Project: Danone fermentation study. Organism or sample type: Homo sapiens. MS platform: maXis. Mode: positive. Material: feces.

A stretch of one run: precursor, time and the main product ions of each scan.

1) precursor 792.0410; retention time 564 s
#1 <87.0435, 197>
#2 <99.0799, 226>
#3 <137.1093, 71>
#4 <157.1216, 206>
#5 <158.1271, 100>
#6 <190.9019, 177>
#7 <215.1653, 71>
#8 <233.1780, 75>
#9 <323.0924, 77>
#10 <351.2460, 92>
#11 <365.1366, 88>
#12 <549.6373, 75>
#13 <594.4184, 81>
#14 <788.5424, 73>
#15 <789.0477, 185>
#16 <789.5417, 175>
#17 <790.0550, 124>
#18 <792.0369, 1000>

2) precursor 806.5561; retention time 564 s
#1 <81.0297, 133>
#2 <117.0901, 128>
#3 <145.1052, 93>
#4 <157.1189, 251>
#5 <202.0402, 88>
#6 <214.1372, 93>
#7 <215.1516, 336>
#8 <262.1938, 96>
#9 <265.1383, 88>
#10 <271.2110, 88>
#11 <296.1992, 99>
#12 <408.3727, 91>
#13 <429.2921, 91>
#14 <487.3279, 99>
#15 <739.9879, 96>
#16 <792.9012, 125>
#17 <804.5698, 147>
#18 <806.5548, 1000>

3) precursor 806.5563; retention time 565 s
#1 <87.0454, 104>
#2 <157.1254, 99>
#3 <173.1508, 52>
#4 <203.1054, 73>
#5 <218.1548, 62>
#6 <244.1678, 78>
#7 <345.2119, 56>
#8 <685.8427, 59>
#9 <728.4680, 56>
#10 <737.5055, 76>
#11 <765.5095, 66>
#12 <786.0226, 67>
#13 <803.2029, 59>
#14 <803.5654, 53>
#15 <804.0656, 70>
#16 <804.5769, 116>
#17 <804.6251, 85>
#18 <806.5568, 1000>

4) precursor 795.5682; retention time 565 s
#1 <99.0791, 160>
#2 <157.1225, 181>
#3 <175.1291, 80>
#4 <190.9001, 166>
#5 <206.1409, 104>
#6 <215.1607, 107>
#7 <235.1629, 151>
#8 <417.2411, 65>
#9 <429.2885, 113>
#10 <701.4926, 69>
#11 <744.1565, 91>
#12 <747.4935, 66>
#13 <763.8626, 72>
#14 <791.5325, 697>
#15 <792.0388, 1000>
#16 <792.5374, 554>
#17 <793.0413, 216>
#18 <793.5007, 564>

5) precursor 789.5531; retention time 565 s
#1 <81.0346, 385>
#2 <87.0446, 486>
#3 <99.0783, 679>
#4 <117.0901, 422>
#5 <157.0614, 312>
#6 <157.1242, 468>
#7 <234.1866, 376>
#8 <281.1738, 321>
#9 <284.8319, 404>
#10 <310.2020, 349>
#11 <747.4873, 587>
#12 <768.5102, 349>
#13 <769.0236, 376>
#14 <785.5125, 1000>
#15 <786.0232, 853>
#16 <786.5385, 807>
#17 <787.0475, 789>
#18 <789.5624, 954>

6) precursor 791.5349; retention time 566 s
#1 <81.0304, 112>
#2 <99.0782, 106>
#3 <101.0958, 103>
#4 <117.0917, 142>
#5 <157.1213, 318>
#6 <186.1211, 81>
#7 <206.1434, 129>
#8 <215.1570, 66>
#9 <264.1746, 139>
#10 <293.7145, 82>
#11 <319.7014, 69>
#12 <337.1070, 64>
#13 <505.3240, 78>
#14 <621.4118, 64>
#15 <787.6248, 100>
#16 <789.0583, 354>
#17 <789.5574, 427>
#18 <791.5344, 1000>

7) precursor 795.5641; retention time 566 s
#1 <115.0742, 70>
#2 <117.0893, 141>
#3 <157.1216, 126>
#4 <175.1335, 79>
#5 <190.9044, 145>
#6 <206.1402, 124>
#7 <215.1641, 67>
#8 <216.1754, 82>
#9 <264.1836, 137>
#10 <293.1941, 60>
#11 <768.5101, 62>
#12 <769.0251, 60>
#13 <769.5356, 97>
#14 <791.5303, 655>
#15 <792.0325, 1000>
#16 <792.5417, 484>
#17 <793.0302, 222>
#18 <793.4943, 394>

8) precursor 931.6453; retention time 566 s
#1 <99.0817, 63>
#2 <173.1207, 28>
#3 <175.1336, 50>
#4 <233.1764, 46>
#5 <273.1889, 37>
#6 <313.7205, 28>
#7 <325.1365, 28>
#8 <337.1024, 45>
#9 <563.3936, 31>
#10 <845.0678, 51>
#11 <895.6060, 32>
#12 <902.3843, 28>
#13 <914.5796, 37>
#14 <928.6867, 54>
#15 <929.1630, 169>
#16 <929.6699, 219>
#17 <930.1364, 48>
#18 <931.6450, 1000>

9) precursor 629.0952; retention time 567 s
#1 <117.0923, 140>
#2 <158.1307, 80>
#3 <190.8980, 135>
#4 <200.1216, 80>
#5 <215.1696, 120>
#6 <248.1659, 108>
#7 <287.0848, 80>
#8 <313.2051, 90>
#9 <341.2251, 80>
#10 <467.3122, 125>
#11 <505.8664, 80>
#12 <564.9742, 95>
#13 <586.4333, 80>
#14 <608.5807, 95>
#15 <623.4207, 88>
#16 <626.7749, 80>
#17 <627.0986, 93>
#18 <629.0951, 1000>

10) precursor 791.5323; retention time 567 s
#1 <87.0433, 70>
#2 <99.0776, 125>
#3 <115.0768, 187>
#4 <157.1234, 177>
#5 <158.1292, 89>
#6 <190.9019, 176>
#7 <206.1376, 102>
#8 <215.1613, 69>
#9 <233.1795, 73>
#10 <264.1836, 112>
#11 <337.1107, 69>
#12 <747.4981, 81>
#13 <768.5289, 147>
#14 <769.0320, 72>
#15 <788.5458, 122>
#16 <789.0590, 298>
#17 <789.5430, 239>
#18 <791.5341, 1000>

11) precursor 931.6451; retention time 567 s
#1 <117.0897, 31>
#2 <118.0951, 29>
#3 <176.1384, 25>
#4 <233.1767, 39>
#5 <271.1516, 25>
#6 <291.2327, 26>
#7 <447.2802, 28>
#8 <503.3047, 25>
#9 <563.3644, 26>
#10 <621.4205, 38>
#11 <679.4641, 37>
#12 <737.4928, 27>
#13 <928.6204, 35>
#14 <928.6894, 23>
#15 <929.1606, 87>
#16 <929.6714, 169>
#17 <929.7894, 30>
#18 <931.6451, 1000>

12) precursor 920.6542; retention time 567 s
#1 <99.0800, 250>
#2 <115.0739, 320>
#3 <117.0903, 1000>
#4 <157.1242, 317>
#5 <175.1340, 906>
#6 <186.1271, 242>
#7 <215.1455, 223>
#8 <233.1731, 433>
#9 <244.1611, 298>
#10 <273.1857, 521>
#11 <291.2185, 317>
#12 <302.2083, 309>
#13 <331.2321, 336>
#14 <563.3762, 220>
#15 <677.9737, 543>
#16 <789.9880, 906>
#17 <916.6201, 457>
#18 <917.1293, 304>

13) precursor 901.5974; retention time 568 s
#1 <87.0450, 141>
#2 <115.0688, 41>
#3 <117.0892, 53>
#4 <118.0964, 44>
#5 <261.1718, 48>
#6 <719.4805, 39>
#7 <737.4907, 41>
#8 <842.2438, 81>
#9 <850.5927, 40>
#10 <872.5819, 42>
#11 <878.5953, 272>
#12 <879.1093, 84>
#13 <898.1492, 41>
#14 <898.9340, 60>
#15 <899.1187, 237>
#16 <899.5089, 46>
#17 <899.6266, 345>
#18 <901.6006, 1000>

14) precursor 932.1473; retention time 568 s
#1 <99.0797, 26>
#2 <175.1325, 25>
#3 <447.2905, 27>
#4 <563.3718, 18>
#5 <619.3944, 20>
#6 <679.4642, 21>
#7 <680.4570, 19>
#8 <737.5219, 29>
#9 <738.5112, 21>
#10 <796.5408, 20>
#11 <913.0804, 16>
#12 <928.1584, 25>
#13 <928.6611, 44>
#14 <929.1694, 206>
#15 <929.6630, 204>
#16 <930.1699, 125>
#17 <930.5670, 35>
#18 <932.1475, 1000>

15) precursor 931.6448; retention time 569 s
#1 <87.0422, 11>
#2 <117.0905, 41>
#3 <175.1347, 24>
#4 <233.1701, 23>
#5 <273.1913, 16>
#6 <389.2565, 20>
#7 <447.2918, 17>
#8 <621.4081, 24>
#9 <622.4221, 12>
#10 <679.4586, 21>
#11 <737.5034, 24>
#12 <853.5696, 19>
#13 <920.6662, 13>
#14 <928.1432, 14>
#15 <928.6644, 30>
#16 <929.1649, 203>
#17 <929.6702, 186>
#18 <931.6431, 1000>

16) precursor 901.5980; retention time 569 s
#1 <81.0318, 32>
#2 <87.0440, 103>
#3 <115.0766, 27>
#4 <203.1288, 55>
#5 <233.1728, 31>
#6 <255.1518, 30>
#7 <826.5791, 35>
#8 <827.0635, 34>
#9 <849.5736, 53>
#10 <850.5681, 32>
#11 <878.5880, 96>
#12 <879.0956, 115>
#13 <879.6020, 34>
#14 <898.9290, 29>
#15 <899.1213, 210>
#16 <899.3870, 28>
#17 <899.6267, 292>
#18 <901.5978, 1000>

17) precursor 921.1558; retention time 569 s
#1 <101.0957, 238>
#2 <115.0741, 249>
#3 <117.0904, 683>
#4 <175.1321, 1000>
#5 <186.1240, 400>
#6 <233.1741, 351>
#7 <244.1669, 217>
#8 <273.1877, 571>
#9 <389.2500, 265>
#10 <505.3425, 296>
#11 <563.3758, 314>
#12 <621.4199, 298>
#13 <677.9722, 247>
#14 <738.5098, 222>
#15 <789.9902, 330>
#16 <795.5387, 277>
#17 <853.5809, 272>
#18 <917.1398, 245>

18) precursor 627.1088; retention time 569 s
#1 <99.0801, 340>
#2 <117.0893, 1000>
#3 <157.1198, 444>
#4 <175.1323, 239>
#5 <186.1249, 421>
#6 <190.8997, 440>
#7 <215.1440, 456>
#8 <233.1778, 332>
#9 <244.1648, 448>
#10 <306.2035, 371>
#11 <345.2567, 293>
#12 <408.2543, 290>
#13 <409.2721, 324>
#14 <437.2825, 290>
#15 <445.2761, 255>
#16 <447.2884, 282>
#17 <505.3335, 270>
#18 <621.4190, 309>

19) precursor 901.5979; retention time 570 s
#1 <81.0286, 28>
#2 <87.0444, 86>
#3 <145.0839, 23>
#4 <203.1258, 24>
#5 <337.1122, 22>
#6 <841.9271, 33>
#7 <842.2389, 30>
#8 <842.9146, 29>
#9 <878.6015, 97>
#10 <879.1051, 55>
#11 <879.6053, 28>
#12 <897.6419, 24>
#13 <898.9544, 28>
#14 <899.1218, 250>
#15 <899.2886, 32>
#16 <899.5366, 25>
#17 <899.6238, 283>
#18 <901.6016, 1000>

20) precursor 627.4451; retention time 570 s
#1 <81.0305, 504>
#2 <117.0908, 1000>
#3 <175.1313, 794>
#4 <185.1183, 450>
#5 <186.1245, 435>
#6 <190.9033, 771>
#7 <244.1738, 443>
#8 <267.1751, 679>
#9 <306.2048, 496>
#10 <313.2002, 511>
#11 <409.2619, 511>
#12 <447.2894, 511>
#13 <467.2989, 450>
#14 <503.3234, 672>
#15 <505.3357, 847>
#16 <563.3783, 595>
#17 <621.4195, 595>
#18 <621.7621, 542>

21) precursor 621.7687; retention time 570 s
#1 <81.0310, 495>
#2 <117.0917, 995>
#3 <175.1307, 225>
#4 <186.1252, 616>
#5 <215.1451, 500>
#6 <244.1681, 267>
#7 <247.8294, 203>
#8 <291.2199, 240>
#9 <380.2450, 280>
#10 <438.2898, 322>
#11 <447.2915, 282>
#12 <467.3145, 329>
#13 <496.3326, 248>
#14 <505.3355, 262>
#15 <545.3633, 260>
#16 <573.3644, 265>
#17 <619.3658, 1000>
#18 <619.4178, 272>

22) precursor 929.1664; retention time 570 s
#1 <117.0907, 324>
#2 <175.1347, 200>
#3 <233.1712, 157>
#4 <337.1104, 122>
#5 <389.2485, 237>
#6 <447.2927, 167>
#7 <506.3304, 137>
#8 <563.3699, 264>
#9 <621.4180, 315>
#10 <622.4276, 141>
#11 <677.4537, 141>
#12 <679.4598, 391>
#13 <737.4852, 261>
#14 <738.5099, 197>
#15 <795.5420, 180>
#16 <844.0622, 159>
#17 <911.6181, 127>
#18 <929.1680, 1000>

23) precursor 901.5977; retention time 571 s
#1 <81.0310, 49>
#2 <87.0435, 183>
#3 <115.0777, 30>
#4 <117.0907, 22>
#5 <203.1281, 22>
#6 <258.1633, 32>
#7 <337.1035, 22>
#8 <841.9308, 32>
#9 <878.5963, 97>
#10 <879.0980, 83>
#11 <879.5886, 67>
#12 <897.6351, 26>
#13 <899.0458, 41>
#14 <899.1241, 245>
#15 <899.2806, 42>
#16 <899.6228, 299>
#17 <899.7062, 25>
#18 <901.6009, 1000>

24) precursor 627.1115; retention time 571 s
#1 <81.0294, 540>
#2 <87.0438, 822>
#3 <99.0801, 625>
#4 <117.0930, 651>
#5 <190.9045, 744>
#6 <215.1459, 638>
#7 <244.1667, 776>
#8 <247.8321, 1000>
#9 <267.8426, 540>
#10 <305.8752, 730>
#11 <363.9152, 506>
#12 <380.2531, 678>
#13 <429.7840, 605>
#14 <447.2924, 960>
#15 <467.8116, 710>
#16 <505.3446, 724>
#17 <563.3803, 579>
#18 <621.4291, 671>

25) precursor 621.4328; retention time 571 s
#1 <81.0294, 238>
#2 <117.0902, 533>
#3 <175.1352, 210>
#4 <186.1226, 205>
#5 <215.1434, 187>
#6 <233.1780, 180>
#7 <244.1644, 320>
#8 <247.8332, 217>
#9 <267.1743, 234>
#10 <313.2039, 194>
#11 <379.2349, 184>
#12 <389.2489, 330>
#13 <438.2882, 320>
#14 <447.2965, 253>
#15 <505.3367, 278>
#16 <563.3687, 196>
#17 <619.0851, 229>
#18 <619.3671, 1000>

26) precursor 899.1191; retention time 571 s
#1 <87.0434, 925>
#2 <200.1214, 164>
#3 <203.1259, 328>
#4 <273.1903, 161>
#5 <417.2458, 148>
#6 <591.3682, 194>
#7 <821.0592, 161>
#8 <841.5859, 296>
#9 <841.9262, 570>
#10 <842.2608, 352>
#11 <842.5767, 333>
#12 <878.5906, 624>
#13 <879.0991, 484>
#14 <879.5926, 196>
#15 <895.5891, 145>
#16 <895.7108, 204>
#17 <896.6434, 234>
#18 <899.1216, 1000>

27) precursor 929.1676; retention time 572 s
#1 <81.0317, 53>
#2 <117.0925, 92>
#3 <175.1314, 78>
#4 <186.1301, 54>
#5 <233.1750, 94>
#6 <331.2348, 89>
#7 <389.2515, 70>
#8 <447.2906, 118>
#9 <505.3313, 96>
#10 <563.3854, 119>
#11 <621.4193, 105>
#12 <622.4305, 72>
#13 <679.4608, 112>
#14 <737.5037, 132>
#15 <795.5515, 87>
#16 <853.5789, 77>
#17 <927.1899, 101>
#18 <929.1683, 1000>

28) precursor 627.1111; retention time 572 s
#1 <81.0291, 827>
#2 <117.0920, 932>
#3 <175.1311, 1000>
#4 <186.1238, 786>
#5 <190.9030, 559>
#6 <215.1437, 714>
#7 <233.1767, 514>
#8 <244.1620, 618>
#9 <247.8329, 677>
#10 <248.1655, 614>
#11 <267.1766, 923>
#12 <273.1891, 650>
#13 <305.8712, 591>
#14 <467.3055, 609>
#15 <505.3377, 800>
#16 <563.3806, 700>
#17 <621.4287, 836>
#18 <627.1132, 550>

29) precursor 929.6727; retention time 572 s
#1 <117.0899, 82>
#2 <175.1344, 65>
#3 <389.2534, 63>
#4 <447.2939, 69>
#5 <503.3167, 69>
#6 <505.3346, 100>
#7 <563.3757, 134>
#8 <564.3785, 75>
#9 <621.4174, 133>
#10 <622.4179, 88>
#11 <679.4590, 119>
#12 <737.5007, 95>
#13 <795.5513, 145>
#14 <911.6215, 83>
#15 <920.6431, 100>
#16 <927.1976, 72>
#17 <928.1570, 72>
#18 <929.6700, 1000>

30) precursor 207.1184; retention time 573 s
#1 <83.0606, 155>
#2 <124.0877, 262>
#3 <138.9835, 33>
#4 <148.0879, 538>
#5 <149.0712, 22>
#6 <149.0844, 46>
#7 <150.0724, 32>
#8 <165.0641, 29>
#9 <165.1136, 1000>
#10 <166.0981, 235>
#11 <167.1002, 23>
#12 <199.0957, 35>
